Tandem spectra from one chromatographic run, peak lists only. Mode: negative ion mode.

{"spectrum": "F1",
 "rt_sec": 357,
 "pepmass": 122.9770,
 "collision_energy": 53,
 "peaks": [[79.958,10000],[122.977,2849],[94.982,1525],[56.882,573],[98.143,542],[77.777,482],[51.495,418]]}

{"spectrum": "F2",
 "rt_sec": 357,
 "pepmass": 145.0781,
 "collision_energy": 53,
 "peaks": [[145.078,10000],[141.262,1222],[76.049,1215],[89.417,1212],[56.358,1096],[50.357,1013],[53.328,1004],[57.249,892]]}

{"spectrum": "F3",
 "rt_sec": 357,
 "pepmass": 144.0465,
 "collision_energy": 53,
 "peaks": [[144.047,10000],[91.974,1317],[133.086,704],[65.998,673],[51.903,615]]}

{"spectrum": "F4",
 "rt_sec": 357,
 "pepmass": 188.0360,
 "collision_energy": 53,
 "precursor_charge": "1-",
 "peaks": [[144.047,10000],[181.962,797],[131.132,719],[104.879,601],[51.967,597]]}

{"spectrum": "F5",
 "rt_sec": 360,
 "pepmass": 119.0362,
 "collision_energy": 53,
 "peaks": [[119.036,10000],[72.993,7271],[75.009,4810],[73.030,980]]}

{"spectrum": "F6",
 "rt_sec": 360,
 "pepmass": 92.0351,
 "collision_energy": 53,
 "peaks": [[92.035,10000],[72.219,1897],[56.892,1888],[54.832,1823]]}

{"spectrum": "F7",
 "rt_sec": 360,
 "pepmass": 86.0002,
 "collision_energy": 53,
 "peaks": [[86.000,10000],[53.432,3059],[69.020,3015],[77.717,2766],[74.717,2698]]}

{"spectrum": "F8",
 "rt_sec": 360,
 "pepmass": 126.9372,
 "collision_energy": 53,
 "peaks": [[82.947,10000],[106.690,3479],[55.924,3269]]}

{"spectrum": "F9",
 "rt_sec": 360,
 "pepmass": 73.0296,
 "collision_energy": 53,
 "peaks": [[73.030,10000],[56.328,2666],[54.944,2375],[52.694,2295],[61.847,2267]]}

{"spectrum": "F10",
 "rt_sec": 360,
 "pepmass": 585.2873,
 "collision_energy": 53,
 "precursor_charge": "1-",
 "peaks": [[292.140,10000],[91.975,4756],[215.182,3843],[54.954,3772],[105.138,3521]]}

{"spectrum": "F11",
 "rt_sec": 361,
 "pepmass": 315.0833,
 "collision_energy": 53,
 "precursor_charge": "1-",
 "peaks": [[137.037,10000],[94.031,9351],[238.248,8115],[267.700,7646],[93.972,7480],[184.887,7358],[236.966,7095],[80.993,6582]]}

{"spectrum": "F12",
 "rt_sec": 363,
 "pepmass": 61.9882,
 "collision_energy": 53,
 "peaks": [[61.988,10000]]}

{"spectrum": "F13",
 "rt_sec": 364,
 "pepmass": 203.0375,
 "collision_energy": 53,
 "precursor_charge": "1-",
 "peaks": [[115.022,10000],[203.038,6851],[162.006,1644],[162.889,1609],[122.138,1428]]}

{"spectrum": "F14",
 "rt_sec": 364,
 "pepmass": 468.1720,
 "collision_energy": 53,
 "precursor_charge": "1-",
 "peaks": [[91.975,10000],[424.455,4971],[188.166,4417],[208.105,3848]]}

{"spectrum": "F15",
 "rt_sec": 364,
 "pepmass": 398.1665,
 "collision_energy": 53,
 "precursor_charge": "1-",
 "peaks": [[91.975,10000],[372.379,4678],[177.790,4243],[61.044,3828]]}

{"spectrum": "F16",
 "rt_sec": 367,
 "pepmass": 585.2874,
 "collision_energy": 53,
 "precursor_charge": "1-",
 "peaks": [[474.366,10000],[293.144,9531],[328.101,9478],[374.034,8867],[59.014,8335],[65.890,7471]]}

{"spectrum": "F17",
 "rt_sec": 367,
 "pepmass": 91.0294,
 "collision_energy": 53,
 "peaks": [[91.030,10000],[66.733,2996],[85.209,2986],[73.705,2698],[77.408,2634],[87.548,2426],[54.715,2371],[50.275,2314],[53.871,2166]]}

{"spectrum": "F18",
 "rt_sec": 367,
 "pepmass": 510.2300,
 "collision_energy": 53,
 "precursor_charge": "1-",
 "peaks": [[91.974,10000],[79.958,8207],[171.105,6793],[172.786,5732],[116.961,5301],[67.100,4702],[74.092,4446]]}

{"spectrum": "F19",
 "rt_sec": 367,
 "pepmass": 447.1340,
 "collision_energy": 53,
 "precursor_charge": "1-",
 "peaks": [[78.959,10000],[447.135,5132],[149.002,2064],[79.869,436],[111.117,421]]}

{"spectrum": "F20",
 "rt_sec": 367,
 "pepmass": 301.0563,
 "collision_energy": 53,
 "peaks": [[301.056,10000],[59.014,6748],[215.821,6636],[74.644,6519],[198.329,6509],[84.503,6001],[61.661,5479],[52.261,4836]]}

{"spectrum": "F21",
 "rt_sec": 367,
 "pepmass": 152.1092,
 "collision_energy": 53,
 "peaks": [[70.415,10000],[72.355,9604],[109.354,9507],[97.102,9209],[63.657,7188],[62.716,7119],[52.940,7090]]}

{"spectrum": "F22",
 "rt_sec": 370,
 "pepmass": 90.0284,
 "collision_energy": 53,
 "peaks": [[90.028,10000],[54.565,410],[80.775,407],[81.444,341]]}

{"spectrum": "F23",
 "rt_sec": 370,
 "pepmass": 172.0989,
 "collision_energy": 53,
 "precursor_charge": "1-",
 "peaks": [[110.099,10000],[115.078,7437],[71.014,2607],[172.099,2340],[56.920,1025]]}

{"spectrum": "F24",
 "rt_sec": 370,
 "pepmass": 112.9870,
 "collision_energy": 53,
 "peaks": [[68.996,10000],[91.974,1846],[66.972,1433],[55.941,1406]]}

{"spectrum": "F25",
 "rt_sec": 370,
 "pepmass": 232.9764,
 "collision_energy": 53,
 "peaks": [[109.031,10000],[153.021,5469],[108.023,2698],[232.976,853],[91.019,786],[96.961,519],[91.974,492],[185.842,474],[81.035,438]]}

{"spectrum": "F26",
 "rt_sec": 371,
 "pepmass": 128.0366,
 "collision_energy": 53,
 "peaks": [[128.037,10000],[96.110,4062],[87.852,3984],[60.278,3914],[50.774,3657],[69.397,3499],[57.671,3423]]}

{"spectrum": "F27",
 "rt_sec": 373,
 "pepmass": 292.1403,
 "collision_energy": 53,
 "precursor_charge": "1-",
 "peaks": [[173.102,10000],[59.014,8032],[264.221,5869],[213.937,5591],[164.988,4924],[85.912,4817],[89.897,4509],[58.961,4451]]}

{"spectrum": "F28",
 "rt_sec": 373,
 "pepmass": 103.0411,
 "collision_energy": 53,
 "peaks": [[103.041,10000],[57.034,8525],[73.029,4470],[59.014,4446],[79.935,2356]]}

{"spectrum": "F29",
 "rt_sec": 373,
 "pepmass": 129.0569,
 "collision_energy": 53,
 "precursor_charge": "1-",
 "peaks": [[91.973,10000],[129.058,7559],[117.693,7021],[91.453,6909],[109.023,6069]]}

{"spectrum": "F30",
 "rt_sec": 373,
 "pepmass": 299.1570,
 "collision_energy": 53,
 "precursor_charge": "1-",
 "peaks": [[91.975,10000],[59.014,6709],[204.038,6035],[179.117,6006],[91.895,5552],[77.961,5474],[116.113,5400]]}

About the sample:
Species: Rattus norvegicus
MS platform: Thermo Q Exactive Orbitrap
Dose: 15 mg/kg/day
Material: serum
Time: 3 weeks treatment
Health: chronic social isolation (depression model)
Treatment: fluoxetine
This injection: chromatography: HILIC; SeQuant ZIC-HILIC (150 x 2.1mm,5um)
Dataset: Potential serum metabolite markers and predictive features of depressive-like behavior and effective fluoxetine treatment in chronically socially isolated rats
